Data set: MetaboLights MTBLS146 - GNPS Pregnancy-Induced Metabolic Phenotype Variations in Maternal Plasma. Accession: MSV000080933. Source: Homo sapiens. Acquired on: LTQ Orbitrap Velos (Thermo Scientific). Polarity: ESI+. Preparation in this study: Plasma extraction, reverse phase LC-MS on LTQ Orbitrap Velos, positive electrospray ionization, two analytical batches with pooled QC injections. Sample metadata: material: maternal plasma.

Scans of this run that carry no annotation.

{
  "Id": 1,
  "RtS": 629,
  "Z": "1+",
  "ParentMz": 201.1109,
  "moz": [101.131, 111.065, 129.092, 145.115, 147.138, 159.076, 169.127, 171.095, 173.111, 183.111],
  "ab": [4, 26, 85, 4, 5, 4, 7, 3, 7, 100]
}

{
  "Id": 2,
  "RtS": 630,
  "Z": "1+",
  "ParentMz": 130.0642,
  "moz": [84.114, 85.031, 87.080, 88.055, 98.080, 99.027, 102.074, 102.961, 111.094, 113.051],
  "ab": [100, 4, 35, 11, 13, 5, 24, 2, 2, 8]
}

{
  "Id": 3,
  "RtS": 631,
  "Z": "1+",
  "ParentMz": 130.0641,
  "moz": [84.103, 85.114, 86.080, 87.091, 98.097, 112.139, 113.099],
  "ab": [100, 10, 19, 28, 9, 18, 8]
}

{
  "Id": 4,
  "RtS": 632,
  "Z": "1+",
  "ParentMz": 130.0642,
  "moz": [60.055, 70.004, 85.099, 86.997, 98.136, 102.136, 109.026, 112.127, 115.042, 121.021],
  "ab": [4, 26, 30, 99, 53, 100, 3, 62, 9, 5]
}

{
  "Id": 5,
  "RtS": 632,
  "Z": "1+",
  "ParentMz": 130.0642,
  "moz": [60.068, 70.014, 84.063, 85.063, 87.058, 88.106, 98.136, 99.124, 101.041, 113.131],
  "ab": [3, 7, 100, 18, 30, 17, 18, 4, 6, 20]
}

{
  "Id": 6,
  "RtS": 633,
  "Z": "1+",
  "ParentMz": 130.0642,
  "moz": [58.003, 74.047, 84.055, 85.060, 86.965, 88.110, 98.119, 102.118, 112.068, 113.141],
  "ab": [7, 26, 100, 17, 50, 20, 16, 31, 31, 18]
}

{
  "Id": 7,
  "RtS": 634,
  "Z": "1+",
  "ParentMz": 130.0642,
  "moz": [84.095, 85.069, 86.999, 98.117, 99.065, 101.091, 103.141, 112.064, 113.136, 115.075],
  "ab": [100, 8, 48, 6, 7, 8, 6, 20, 31, 3]
}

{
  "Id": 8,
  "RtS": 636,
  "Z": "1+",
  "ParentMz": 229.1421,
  "moz": [111.109, 129.102, 141.154, 147.088, 186.227, 187.094, 193.177, 197.087, 201.184, 211.193],
  "ab": [5, 35, 5, 46, 3, 8, 8, 8, 8, 100]
}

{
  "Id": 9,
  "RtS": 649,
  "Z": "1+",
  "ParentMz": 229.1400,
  "moz": [111.046, 129.073, 141.134, 147.082, 187.157, 193.132, 197.096, 199.117, 201.137, 211.163],
  "ab": [7, 38, 5, 44, 7, 9, 10, 4, 9, 100]
}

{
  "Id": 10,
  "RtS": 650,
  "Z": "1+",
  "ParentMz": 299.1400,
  "moz": [226.165, 239.182, 240.180, 254.174, 255.205, 257.186, 271.208, 281.211, 282.185, 284.163],
  "ab": [11, 16, 19, 15, 16, 17, 100, 11, 16, 26]
}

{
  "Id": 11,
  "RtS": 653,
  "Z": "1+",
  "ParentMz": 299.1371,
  "moz": [226.142, 239.203, 240.170, 254.182, 255.204, 257.176, 271.191, 281.240, 282.180, 284.171],
  "ab": [21, 27, 30, 14, 24, 27, 100, 25, 16, 30]
}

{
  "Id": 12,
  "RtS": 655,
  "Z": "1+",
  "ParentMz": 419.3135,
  "moz": [127.139, 149.019, 266.324, 275.147, 293.260, 320.347, 375.270, 387.183, 391.232, 401.363],
  "ab": [41, 22, 10, 100, 38, 6, 4, 5, 7, 21]
}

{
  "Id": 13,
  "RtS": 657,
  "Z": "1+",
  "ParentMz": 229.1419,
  "moz": [129.100, 147.066, 183.217, 187.066, 193.106, 197.020, 201.159, 211.159, 212.165, 214.147],
  "ab": [35, 44, 7, 11, 9, 15, 11, 100, 9, 7]
}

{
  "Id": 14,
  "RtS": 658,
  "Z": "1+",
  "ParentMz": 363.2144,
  "moz": [121.148, 249.265, 267.299, 269.270, 281.285, 291.293, 297.297, 309.310, 327.310, 345.315],
  "ab": [12, 9, 30, 15, 17, 19, 22, 63, 100, 55]
}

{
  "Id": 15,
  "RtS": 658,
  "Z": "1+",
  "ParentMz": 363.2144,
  "moz": [121.138, 249.276, 267.280, 269.285, 281.294, 291.300, 297.311, 309.308, 327.318, 345.359],
  "ab": [9, 9, 25, 16, 15, 18, 21, 61, 100, 59]
}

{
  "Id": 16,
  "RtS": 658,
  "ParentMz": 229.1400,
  "moz": [129.062, 141.122, 147.079, 172.993, 187.206, 193.136, 197.164, 201.131, 211.145, 214.161],
  "ab": [36, 5, 40, 5, 9, 8, 8, 9, 100, 7]
}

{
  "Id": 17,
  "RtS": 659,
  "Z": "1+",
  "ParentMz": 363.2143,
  "moz": [121.080, 251.235, 267.240, 269.264, 281.240, 291.271, 297.292, 309.294, 327.280, 345.295],
  "ab": [11, 8, 27, 15, 14, 17, 22, 60, 100, 55]
}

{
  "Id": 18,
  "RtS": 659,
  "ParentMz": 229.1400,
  "moz": [111.137, 129.003, 147.006, 187.044, 193.174, 194.188, 197.014, 201.132, 211.109, 212.201],
  "ab": [8, 40, 41, 9, 13, 5, 6, 11, 100, 7]
}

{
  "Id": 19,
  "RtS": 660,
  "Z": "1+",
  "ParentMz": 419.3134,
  "moz": [127.126, 149.005, 208.177, 275.159, 293.200, 318.293, 383.387, 391.225, 401.326, 402.238],
  "ab": [38, 20, 5, 100, 38, 5, 7, 16, 30, 7]
}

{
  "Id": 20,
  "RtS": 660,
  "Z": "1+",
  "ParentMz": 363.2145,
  "moz": [121.131, 249.238, 267.276, 269.257, 281.281, 291.257, 297.304, 309.299, 327.336, 345.276],
  "ab": [11, 9, 29, 16, 17, 18, 23, 63, 100, 55]
}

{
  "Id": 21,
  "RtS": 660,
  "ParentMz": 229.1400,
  "moz": [111.088, 129.058, 147.080, 183.194, 187.096, 193.106, 197.166, 201.112, 211.133, 212.136],
  "ab": [7, 34, 54, 7, 14, 11, 9, 7, 100, 9]
}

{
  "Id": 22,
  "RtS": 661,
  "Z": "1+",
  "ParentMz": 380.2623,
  "moz": [121.036, 139.042, 167.060, 181.091, 183.062, 209.149, 210.095, 279.243, 280.222, 362.344],
  "ab": [6, 17, 70, 7, 5, 14, 100, 70, 98, 6]
}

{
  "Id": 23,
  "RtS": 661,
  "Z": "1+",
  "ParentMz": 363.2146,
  "moz": [121.108, 267.284, 269.278, 279.304, 281.270, 291.285, 297.310, 309.299, 327.305, 345.310],
  "ab": [11, 26, 15, 9, 16, 19, 22, 63, 100, 52]
}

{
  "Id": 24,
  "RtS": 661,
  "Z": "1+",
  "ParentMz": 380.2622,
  "moz": [121.161, 139.074, 153.068, 167.068, 181.078, 209.143, 210.111, 279.251, 280.274, 362.321],
  "ab": [3, 12, 4, 36, 9, 20, 100, 34, 47, 3]
}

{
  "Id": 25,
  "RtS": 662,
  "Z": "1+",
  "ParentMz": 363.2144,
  "moz": [121.108, 249.212, 267.271, 269.271, 281.251, 291.267, 297.288, 309.263, 327.315, 345.269],
  "ab": [10, 8, 26, 14, 15, 17, 21, 58, 100, 56]
}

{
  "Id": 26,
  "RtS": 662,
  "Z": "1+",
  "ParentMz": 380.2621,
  "moz": [121.048, 135.140, 139.021, 153.051, 167.044, 181.060, 209.137, 210.090, 279.234, 280.236],
  "ab": [3, 2, 8, 5, 21, 10, 20, 100, 16, 25]
}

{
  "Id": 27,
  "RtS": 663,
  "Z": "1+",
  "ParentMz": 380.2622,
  "moz": [135.019, 138.992, 153.036, 167.020, 181.018, 209.120, 210.079, 279.202, 280.222, 336.283],
  "ab": [2, 6, 5, 15, 10, 22, 100, 11, 17, 3]
}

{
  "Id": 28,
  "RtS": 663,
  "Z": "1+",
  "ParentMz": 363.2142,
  "moz": [121.099, 249.199, 267.241, 269.255, 281.235, 291.262, 297.289, 309.272, 327.314, 345.275],
  "ab": [10, 9, 29, 14, 15, 17, 22, 58, 100, 56]
}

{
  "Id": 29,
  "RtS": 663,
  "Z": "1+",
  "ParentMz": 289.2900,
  "moz": [89.127, 107.115, 245.284, 257.083],
  "ab": [29, 100, 6, 2]
}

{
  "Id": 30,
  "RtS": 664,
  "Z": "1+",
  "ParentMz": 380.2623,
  "moz": [135.013, 138.995, 152.993, 167.010, 181.010, 209.053, 210.038, 279.205, 280.180, 336.294],
  "ab": [2, 5, 5, 11, 10, 21, 100, 8, 10, 2]
}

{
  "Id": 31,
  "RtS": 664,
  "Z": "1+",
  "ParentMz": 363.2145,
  "moz": [121.112, 249.201, 267.256, 269.276, 281.250, 291.259, 297.270, 309.270, 327.266, 345.336],
  "ab": [11, 9, 30, 15, 16, 17, 23, 58, 100, 59]
}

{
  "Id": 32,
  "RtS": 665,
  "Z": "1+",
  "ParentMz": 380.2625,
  "moz": [135.040, 139.016, 153.121, 167.046, 181.031, 209.098, 210.063, 279.184, 280.204, 336.334],
  "ab": [2, 5, 5, 9, 11, 21, 100, 5, 7, 2]
}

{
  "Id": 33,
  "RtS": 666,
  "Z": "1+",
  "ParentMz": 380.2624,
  "moz": [139.012, 153.004, 167.025, 181.027, 209.082, 210.059, 211.080, 279.197, 280.255, 336.328],
  "ab": [5, 5, 8, 10, 21, 100, 3, 3, 6, 3]
}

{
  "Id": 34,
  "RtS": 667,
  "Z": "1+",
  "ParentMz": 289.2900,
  "moz": [188.224, 202.128, 208.201, 215.193, 217.136, 231.203, 243.289, 248.288, 257.171, 272.190],
  "ab": [10, 19, 9, 11, 15, 9, 50, 10, 100, 42]
}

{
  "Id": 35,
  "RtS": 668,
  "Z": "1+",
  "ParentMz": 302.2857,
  "moz": [104.089, 131.144, 132.117, 173.136, 183.167, 201.136, 202.149, 228.233, 246.282, 285.222],
  "ab": [13, 6, 38, 12, 20, 100, 35, 8, 17, 38]
}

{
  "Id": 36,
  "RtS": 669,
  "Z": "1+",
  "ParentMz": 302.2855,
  "moz": [104.109, 132.131, 155.098, 173.165, 183.142, 201.158, 202.147, 228.180, 246.262, 285.248],
  "ab": [12, 37, 5, 12, 21, 100, 40, 9, 16, 35]
}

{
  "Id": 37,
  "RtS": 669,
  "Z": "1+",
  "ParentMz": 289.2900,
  "moz": [88.117, 89.107, 102.138, 107.133, 226.264],
  "ab": [100, 6, 77, 9, 13]
}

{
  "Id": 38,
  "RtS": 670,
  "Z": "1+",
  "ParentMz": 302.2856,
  "moz": [104.118, 131.152, 132.143, 173.131, 183.134, 201.163, 202.136, 228.241, 246.258, 285.254],
  "ab": [15, 9, 47, 13, 21, 100, 39, 10, 17, 21]
}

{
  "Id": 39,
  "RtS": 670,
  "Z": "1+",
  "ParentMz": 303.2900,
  "moz": [132.158, 150.157, 155.170, 158.177, 173.194, 176.182, 183.192, 202.206, 228.236, 246.277],
  "ab": [100, 8, 8, 14, 20, 11, 32, 51, 12, 23]
}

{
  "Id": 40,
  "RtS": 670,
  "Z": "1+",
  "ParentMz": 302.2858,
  "moz": [104.091, 131.128, 132.095, 173.156, 183.138, 201.175, 202.146, 228.229, 246.280, 285.233],
  "ab": [23, 15, 67, 13, 22, 100, 42, 10, 17, 15]
}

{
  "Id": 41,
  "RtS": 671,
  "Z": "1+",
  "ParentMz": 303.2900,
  "moz": [104.136, 131.175, 132.125, 158.174, 173.165, 176.180, 183.185, 201.161, 202.154, 246.288],
  "ab": [37, 27, 100, 16, 12, 12, 19, 87, 52, 14]
}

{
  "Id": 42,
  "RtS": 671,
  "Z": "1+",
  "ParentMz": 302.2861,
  "moz": [103.122, 104.087, 131.142, 132.087, 158.164, 173.160, 183.154, 201.168, 202.134, 246.251],
  "ab": [11, 31, 24, 90, 14, 13, 23, 100, 42, 17]
}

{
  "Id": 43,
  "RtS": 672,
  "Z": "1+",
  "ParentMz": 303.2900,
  "moz": [132.172, 133.162, 150.162, 173.167, 176.195, 183.204, 201.199, 202.186, 228.250, 246.301],
  "ab": [100, 11, 8, 9, 12, 14, 71, 43, 6, 11]
}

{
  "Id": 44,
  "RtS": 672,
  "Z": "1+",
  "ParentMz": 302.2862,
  "moz": [103.116, 104.121, 131.148, 132.119, 158.177, 173.168, 183.187, 201.209, 202.186, 246.312],
  "ab": [16, 35, 29, 99, 15, 13, 23, 100, 41, 17]
}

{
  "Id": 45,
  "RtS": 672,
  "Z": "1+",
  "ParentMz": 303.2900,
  "moz": [132.137, 133.106, 150.121, 158.193, 173.170, 176.175, 183.175, 201.180, 202.153, 246.290],
  "ab": [100, 9, 7, 17, 9, 12, 15, 65, 39, 12]
}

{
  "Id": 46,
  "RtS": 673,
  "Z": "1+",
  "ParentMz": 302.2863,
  "moz": [103.094, 104.084, 131.112, 132.104, 158.147, 176.143, 183.125, 201.154, 202.136, 246.228],
  "ab": [12, 33, 26, 100, 15, 12, 18, 85, 36, 17]
}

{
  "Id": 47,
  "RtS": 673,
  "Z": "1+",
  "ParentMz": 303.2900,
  "moz": [104.142, 132.132, 133.119, 150.111, 158.171, 176.188, 183.187, 201.175, 202.174, 246.274],
  "ab": [37, 100, 9, 8, 17, 12, 14, 55, 34, 9]
}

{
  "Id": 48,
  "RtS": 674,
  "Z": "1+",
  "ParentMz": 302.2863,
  "moz": [103.070, 104.098, 131.113, 132.094, 158.130, 176.154, 183.127, 201.136, 202.144, 246.267],
  "ab": [16, 35, 28, 100, 17, 12, 16, 76, 36, 12]
}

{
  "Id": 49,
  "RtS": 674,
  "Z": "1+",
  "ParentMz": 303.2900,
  "moz": [132.139, 133.126, 150.134, 158.158, 176.168, 183.178, 201.179, 202.176, 203.158, 246.281],
  "ab": [100, 13, 7, 17, 13, 10, 43, 32, 5, 7]
}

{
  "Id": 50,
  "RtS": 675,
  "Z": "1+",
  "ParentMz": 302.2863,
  "moz": [103.110, 104.098, 131.126, 132.112, 158.140, 176.151, 183.155, 201.150, 202.146, 246.248],
  "ab": [13, 34, 25, 100, 17, 14, 14, 64, 34, 14]
}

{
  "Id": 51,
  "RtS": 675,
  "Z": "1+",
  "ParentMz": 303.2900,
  "moz": [103.128, 104.119, 131.152, 132.118, 133.109, 158.167, 176.166, 183.167, 201.162, 202.178],
  "ab": [14, 33, 25, 100, 13, 15, 12, 10, 41, 32]
}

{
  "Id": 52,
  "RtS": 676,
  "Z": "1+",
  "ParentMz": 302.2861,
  "moz": [103.070, 104.082, 131.111, 132.114, 158.146, 176.149, 183.149, 201.158, 202.154, 246.292],
  "ab": [12, 34, 25, 100, 16, 13, 15, 69, 35, 12]
}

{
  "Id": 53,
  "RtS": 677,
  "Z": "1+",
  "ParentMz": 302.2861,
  "moz": [104.131, 131.122, 132.143, 158.173, 173.149, 183.160, 201.182, 202.169, 214.216, 246.304],
  "ab": [36, 24, 100, 17, 11, 20, 81, 44, 11, 13]
}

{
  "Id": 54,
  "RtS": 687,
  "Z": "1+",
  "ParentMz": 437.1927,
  "moz": [243.240, 259.297, 303.250, 304.261, 377.304, 391.361, 405.293, 407.305, 419.368],
  "ab": [3, 3, 100, 4, 4, 3, 5, 9, 9]
}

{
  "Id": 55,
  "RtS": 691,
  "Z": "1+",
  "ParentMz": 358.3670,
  "moz": [106.137, 299.191, 312.322, 313.264, 315.360, 316.282, 326.407, 327.361, 330.375, 348.739],
  "ab": [100, 14, 64, 20, 14, 7, 15, 14, 8, 21]
}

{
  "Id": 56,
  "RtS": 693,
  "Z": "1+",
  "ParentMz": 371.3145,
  "moz": [111.102, 129.103, 147.109, 241.216, 259.249, 311.003, 339.151, 353.313],
  "ab": [14, 51, 38, 35, 100, 9, 8, 2]
}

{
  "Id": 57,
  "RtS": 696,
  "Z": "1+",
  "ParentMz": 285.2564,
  "moz": [135.135, 149.132, 161.126, 163.164, 175.136, 189.140, 201.055, 203.163, 215.159, 229.183],
  "ab": [44, 66, 38, 31, 69, 100, 58, 89, 31, 38]
}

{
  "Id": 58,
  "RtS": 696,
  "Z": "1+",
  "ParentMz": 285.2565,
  "moz": [135.127, 149.124, 161.155, 163.117, 175.154, 189.133, 201.080, 203.151, 215.144, 229.188],
  "ab": [41, 60, 40, 31, 66, 100, 44, 91, 33, 33]
}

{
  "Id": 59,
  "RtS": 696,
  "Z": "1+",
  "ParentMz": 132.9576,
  "moz": [87.086, 88.952, 90.120, 91.098, 101.017, 105.055, 106.090, 115.146, 118.941],
  "ab": [7, 92, 3, 6, 100, 23, 2, 2, 3]
}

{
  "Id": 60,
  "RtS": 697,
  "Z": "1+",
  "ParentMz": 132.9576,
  "moz": [87.088, 88.996, 90.078, 101.045, 105.128, 115.034],
  "ab": [8, 92, 4, 100, 27, 2]
}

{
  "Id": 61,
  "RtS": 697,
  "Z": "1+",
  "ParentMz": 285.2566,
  "moz": [135.167, 149.144, 161.142, 163.134, 175.150, 189.153, 201.106, 203.160, 215.175, 229.190],
  "ab": [42, 66, 39, 30, 61, 100, 38, 86, 31, 33]
}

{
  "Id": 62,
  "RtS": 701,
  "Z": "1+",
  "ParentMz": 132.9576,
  "moz": [87.044, 88.934, 89.971, 101.015, 105.031],
  "ab": [9, 85, 2, 100, 20]
}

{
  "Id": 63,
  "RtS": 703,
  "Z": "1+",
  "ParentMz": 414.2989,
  "moz": [189.202, 201.229, 203.214, 215.220, 229.279, 238.248, 243.282, 332.363, 339.408, 396.438],
  "ab": [4, 5, 4, 6, 6, 5, 7, 5, 100, 10]
}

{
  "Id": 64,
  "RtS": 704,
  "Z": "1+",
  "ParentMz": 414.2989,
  "moz": [189.146, 201.173, 203.197, 215.215, 229.220, 243.267, 321.358, 332.287, 339.360, 396.385],
  "ab": [5, 6, 5, 6, 6, 8, 35, 5, 100, 10]
}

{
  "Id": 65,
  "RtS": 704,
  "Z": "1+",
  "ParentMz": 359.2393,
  "moz": [185.151, 271.319, 285.243, 299.097, 313.104, 315.277, 316.292, 317.086, 327.276, 341.348],
  "ab": [15, 5, 5, 100, 14, 9, 5, 5, 27, 36]
}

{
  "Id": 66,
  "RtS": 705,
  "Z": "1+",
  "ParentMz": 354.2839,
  "moz": [103.134, 175.147, 337.361],
  "ab": [100, 86, 20]
}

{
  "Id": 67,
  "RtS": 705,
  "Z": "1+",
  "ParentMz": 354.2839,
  "moz": [103.128, 175.128, 336.393, 337.343],
  "ab": [100, 84, 3, 21]
}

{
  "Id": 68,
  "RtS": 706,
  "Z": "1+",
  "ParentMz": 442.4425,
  "moz": [188.223, 281.425, 299.459, 317.448, 355.510, 368.540, 372.520, 384.503, 386.527, 424.762],
  "ab": [4, 14, 29, 3, 21, 29, 5, 11, 3, 100]
}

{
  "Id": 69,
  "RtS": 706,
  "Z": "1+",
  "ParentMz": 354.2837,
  "moz": [103.094, 175.084, 337.314],
  "ab": [100, 92, 22]
}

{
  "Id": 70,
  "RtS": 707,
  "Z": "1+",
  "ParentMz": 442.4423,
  "moz": [188.168, 281.354, 299.325, 317.380, 384.471, 386.456, 424.718],
  "ab": [3, 10, 23, 2, 8, 2, 100]
}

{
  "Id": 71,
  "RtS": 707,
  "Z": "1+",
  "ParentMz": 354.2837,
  "moz": [103.139, 175.140, 337.251],
  "ab": [100, 83, 26]
}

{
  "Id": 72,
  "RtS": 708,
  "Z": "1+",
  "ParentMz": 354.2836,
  "moz": [103.113, 175.108, 337.356],
  "ab": [100, 87, 24]
}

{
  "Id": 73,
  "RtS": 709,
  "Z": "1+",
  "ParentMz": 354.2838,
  "moz": [103.095, 175.111, 337.315],
  "ab": [100, 85, 24]
}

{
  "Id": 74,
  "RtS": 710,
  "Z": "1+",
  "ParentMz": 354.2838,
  "moz": [175.155, 337.260],
  "ab": [100, 32]
}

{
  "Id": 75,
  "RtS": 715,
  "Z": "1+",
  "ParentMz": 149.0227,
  "moz": [84.954, 93.108, 107.082, 116.994, 119.045, 121.051, 121.999, 131.150],
  "ab": [2, 12, 12, 100, 15, 100, 4, 10]
}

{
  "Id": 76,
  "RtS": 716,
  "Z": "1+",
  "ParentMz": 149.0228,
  "moz": [85.041, 105.050, 116.979, 119.086, 121.063, 122.067, 129.011, 130.065, 131.125, 137.060],
  "ab": [3, 2, 100, 13, 94, 10, 2, 3, 9, 2]
}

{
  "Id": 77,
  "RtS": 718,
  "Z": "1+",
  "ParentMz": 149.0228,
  "moz": [85.026, 105.022, 107.067, 117.071, 119.026, 121.042, 131.093, 132.140, 135.140],
  "ab": [7, 3, 16, 100, 17, 79, 8, 8, 9]
}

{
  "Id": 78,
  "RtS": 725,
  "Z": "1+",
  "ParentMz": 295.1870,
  "moz": [183.028, 232.892, 237.239, 251.179, 252.188, 263.327, 264.284, 265.204, 267.280, 277.281],
  "ab": [60, 100, 4, 7, 5, 21, 9, 13, 6, 31]
}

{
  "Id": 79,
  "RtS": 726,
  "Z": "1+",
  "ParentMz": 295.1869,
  "moz": [183.051, 232.869, 233.920, 238.282, 251.030, 263.229, 264.187, 265.074, 267.161, 277.255],
  "ab": [91, 100, 6, 7, 19, 25, 6, 16, 8, 35]
}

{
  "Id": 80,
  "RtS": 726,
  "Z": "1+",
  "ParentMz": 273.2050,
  "moz": [129.047, 143.074, 161.084, 215.149, 227.160, 228.151, 229.127, 241.138, 255.200],
  "ab": [7, 80, 100, 3, 3, 4, 2, 18, 2]
}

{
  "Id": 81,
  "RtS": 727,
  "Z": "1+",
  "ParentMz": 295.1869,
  "moz": [183.071, 232.899, 233.900, 250.268, 251.124, 263.227, 264.253, 265.212, 267.201, 277.292],
  "ab": [74, 100, 6, 7, 11, 12, 9, 12, 8, 26]
}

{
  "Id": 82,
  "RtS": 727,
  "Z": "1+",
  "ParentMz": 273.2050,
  "moz": [129.021, 143.042, 161.056, 227.099, 228.221, 230.165, 241.178],
  "ab": [7, 78, 100, 3, 2, 2, 14]
}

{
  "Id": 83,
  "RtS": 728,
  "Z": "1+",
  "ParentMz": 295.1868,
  "moz": [183.051, 232.892, 249.309, 251.178, 262.302, 263.307, 265.254, 266.226, 277.228, 280.225],
  "ab": [66, 100, 5, 6, 8, 24, 7, 5, 25, 6]
}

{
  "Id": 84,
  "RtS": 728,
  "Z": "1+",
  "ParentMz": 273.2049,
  "moz": [111.128, 129.014, 143.041, 161.045, 228.109, 230.155, 241.208],
  "ab": [3, 6, 70, 100, 3, 2, 15]
}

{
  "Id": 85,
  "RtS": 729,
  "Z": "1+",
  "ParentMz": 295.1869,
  "moz": [183.039, 232.869, 233.923, 238.279, 263.189, 264.167, 265.186, 267.289, 277.309, 280.166],
  "ab": [66, 100, 9, 5, 18, 7, 9, 8, 21, 5]
}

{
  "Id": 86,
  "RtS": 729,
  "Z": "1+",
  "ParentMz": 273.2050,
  "moz": [111.111, 129.088, 143.060, 161.095, 215.136, 227.216, 228.180, 229.290, 230.220, 241.144],
  "ab": [3, 6, 76, 100, 3, 3, 4, 4, 5, 19]
}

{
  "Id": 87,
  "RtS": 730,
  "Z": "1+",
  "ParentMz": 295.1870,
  "moz": [183.208, 232.908, 234.040, 238.254, 251.130, 253.280, 264.292, 265.197, 267.318, 277.342],
  "ab": [23, 100, 9, 4, 8, 5, 5, 7, 6, 18]
}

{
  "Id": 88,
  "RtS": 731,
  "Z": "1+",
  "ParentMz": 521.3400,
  "moz": [258.305, 503.536, 504.282],
  "ab": [2, 100, 3]
}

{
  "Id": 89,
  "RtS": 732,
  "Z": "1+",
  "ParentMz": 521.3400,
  "moz": [185.178, 258.222, 443.418, 503.485, 504.259],
  "ab": [5, 3, 2, 100, 3]
}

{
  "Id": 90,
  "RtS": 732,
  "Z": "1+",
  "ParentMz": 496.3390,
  "moz": [184.135, 184.748, 478.618, 479.432],
  "ab": [65, 40, 100, 3]
}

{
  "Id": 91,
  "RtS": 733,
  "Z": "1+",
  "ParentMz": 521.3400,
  "moz": [185.131, 502.660, 503.455],
  "ab": [3, 100, 43]
}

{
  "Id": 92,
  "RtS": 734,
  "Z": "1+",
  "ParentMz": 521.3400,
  "moz": [185.080, 502.311, 502.981],
  "ab": [3, 56, 100]
}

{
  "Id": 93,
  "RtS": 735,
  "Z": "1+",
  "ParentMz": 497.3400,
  "moz": [184.075, 185.050, 478.417, 479.370],
  "ab": [100, 17, 48, 58]
}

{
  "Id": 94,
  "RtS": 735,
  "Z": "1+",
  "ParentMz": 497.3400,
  "moz": [184.074, 185.050, 478.399, 479.354, 479.979],
  "ab": [100, 13, 61, 48, 3]
}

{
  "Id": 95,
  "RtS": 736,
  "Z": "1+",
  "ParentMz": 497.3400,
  "moz": [184.053, 185.040, 478.401, 479.344, 480.017],
  "ab": [100, 14, 87, 69, 2]
}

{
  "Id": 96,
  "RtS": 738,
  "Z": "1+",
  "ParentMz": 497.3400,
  "moz": [419.491, 478.454, 479.337, 480.332],
  "ab": [3, 62, 100, 6]
}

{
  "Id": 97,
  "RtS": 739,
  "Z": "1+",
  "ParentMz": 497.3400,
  "moz": [185.145, 478.695, 479.530],
  "ab": [4, 100, 61]
}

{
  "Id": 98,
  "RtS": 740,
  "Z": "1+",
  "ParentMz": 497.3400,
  "moz": [185.120, 478.680, 479.435],
  "ab": [3, 100, 40]
}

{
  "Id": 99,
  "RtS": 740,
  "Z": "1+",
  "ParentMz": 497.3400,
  "moz": [184.106, 185.072, 479.432],
  "ab": [90, 8, 100]
}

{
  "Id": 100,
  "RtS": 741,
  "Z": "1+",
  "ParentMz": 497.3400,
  "moz": [184.045, 185.067, 478.348, 479.320, 479.966],
  "ab": [51, 7, 100, 86, 4]
}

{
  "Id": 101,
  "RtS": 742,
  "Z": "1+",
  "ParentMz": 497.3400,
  "moz": [184.089, 185.061, 478.416, 479.372, 480.073],
  "ab": [54, 6, 100, 89, 3]
}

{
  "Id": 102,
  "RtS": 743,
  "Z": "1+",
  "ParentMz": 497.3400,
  "moz": [184.098, 185.077, 478.422, 479.346, 479.980],
  "ab": [35, 3, 100, 44, 2]
}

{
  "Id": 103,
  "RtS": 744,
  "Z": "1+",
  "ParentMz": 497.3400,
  "moz": [184.070, 185.038, 478.512, 479.346],
  "ab": [26, 2, 100, 32]
}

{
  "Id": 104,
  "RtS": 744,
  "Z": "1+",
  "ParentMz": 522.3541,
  "moz": [504.310, 504.924],
  "ab": [64, 100]
}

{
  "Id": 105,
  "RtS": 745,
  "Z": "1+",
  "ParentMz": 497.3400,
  "moz": [184.081, 185.045, 478.406, 479.390],
  "ab": [53, 8, 100, 93]
}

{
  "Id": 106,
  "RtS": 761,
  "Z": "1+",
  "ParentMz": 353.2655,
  "moz": [279.282, 293.164, 297.315, 308.342, 309.351, 320.337, 321.248, 323.071, 325.012, 335.371],
  "ab": [33, 71, 56, 86, 83, 52, 100, 85, 75, 100]
}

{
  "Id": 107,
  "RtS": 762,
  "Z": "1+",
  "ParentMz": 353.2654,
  "moz": [293.066, 297.302, 307.204, 308.322, 309.192, 310.248, 311.297, 321.363, 323.057, 325.162],
  "ab": [62, 33, 68, 100, 55, 33, 33, 55, 91, 34]
}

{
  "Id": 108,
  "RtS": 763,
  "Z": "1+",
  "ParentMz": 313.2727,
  "moz": [103.137, 109.150, 123.162, 137.157, 151.170, 165.170, 221.270, 239.272, 257.319, 281.309],
  "ab": [6, 34, 25, 14, 8, 7, 9, 41, 100, 14]
}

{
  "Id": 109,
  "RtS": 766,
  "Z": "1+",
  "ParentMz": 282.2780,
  "moz": [97.131, 111.153, 135.162, 137.161, 149.078, 163.173, 177.157, 184.205, 191.144, 247.299],
  "ab": [6, 6, 9, 5, 13, 9, 8, 6, 6, 100]
}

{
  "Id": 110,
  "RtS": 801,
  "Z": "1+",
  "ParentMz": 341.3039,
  "moz": [109.140, 123.136, 125.127, 137.153, 165.195, 201.189, 215.221, 249.312, 267.311, 309.333],
  "ab": [98, 82, 16, 60, 19, 17, 20, 42, 100, 33]
}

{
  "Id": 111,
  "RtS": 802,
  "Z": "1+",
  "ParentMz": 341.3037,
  "moz": [109.131, 111.151, 123.146, 125.151, 137.158, 151.188, 201.180, 215.245, 249.299, 309.343],
  "ab": [100, 65, 79, 19, 58, 26, 16, 20, 42, 32]
}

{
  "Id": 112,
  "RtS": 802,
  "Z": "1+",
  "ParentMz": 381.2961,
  "moz": [210.024, 269.102, 283.330, 325.190, 335.262, 336.256, 349.309, 351.169, 363.265, 372.416],
  "ab": [50, 33, 34, 26, 77, 77, 80, 33, 100, 50]
}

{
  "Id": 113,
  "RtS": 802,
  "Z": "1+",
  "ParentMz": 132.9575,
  "moz": [86.997, 88.028, 88.984, 90.077, 100.998, 105.043, 115.149],
  "ab": [11, 5, 100, 3, 86, 10, 2]
}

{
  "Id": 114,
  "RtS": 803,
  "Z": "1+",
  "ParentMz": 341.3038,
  "moz": [109.149, 111.139, 123.129, 137.165, 151.128, 165.170, 201.175, 215.238, 267.275, 309.310],
  "ab": [100, 59, 82, 54, 23, 18, 15, 15, 88, 27]
}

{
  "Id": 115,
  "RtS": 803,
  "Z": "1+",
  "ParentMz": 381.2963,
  "moz": [210.042, 283.305, 325.184, 335.392, 336.310, 337.169, 338.217, 349.194, 363.344, 372.354],
  "ab": [23, 70, 41, 33, 55, 23, 22, 100, 76, 23]
}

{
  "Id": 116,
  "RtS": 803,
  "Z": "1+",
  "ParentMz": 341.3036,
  "moz": [111.139, 123.164, 137.178, 151.153, 201.187, 215.208, 249.311, 267.299, 285.331, 309.302],
  "ab": [16, 21, 14, 6, 5, 5, 9, 27, 100, 6]
}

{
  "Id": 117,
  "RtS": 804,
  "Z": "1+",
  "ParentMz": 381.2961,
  "moz": [210.072, 283.284, 307.331, 325.199, 335.300, 336.373, 349.270, 351.126, 363.354, 381.299],
  "ab": [35, 41, 27, 27, 38, 52, 100, 29, 73, 46]
}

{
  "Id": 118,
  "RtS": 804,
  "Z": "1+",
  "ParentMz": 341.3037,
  "moz": [109.119, 111.139, 123.114, 137.159, 165.192, 187.124, 215.204, 249.285, 285.314, 309.266],
  "ab": [23, 17, 21, 14, 5, 3, 5, 10, 100, 5]
}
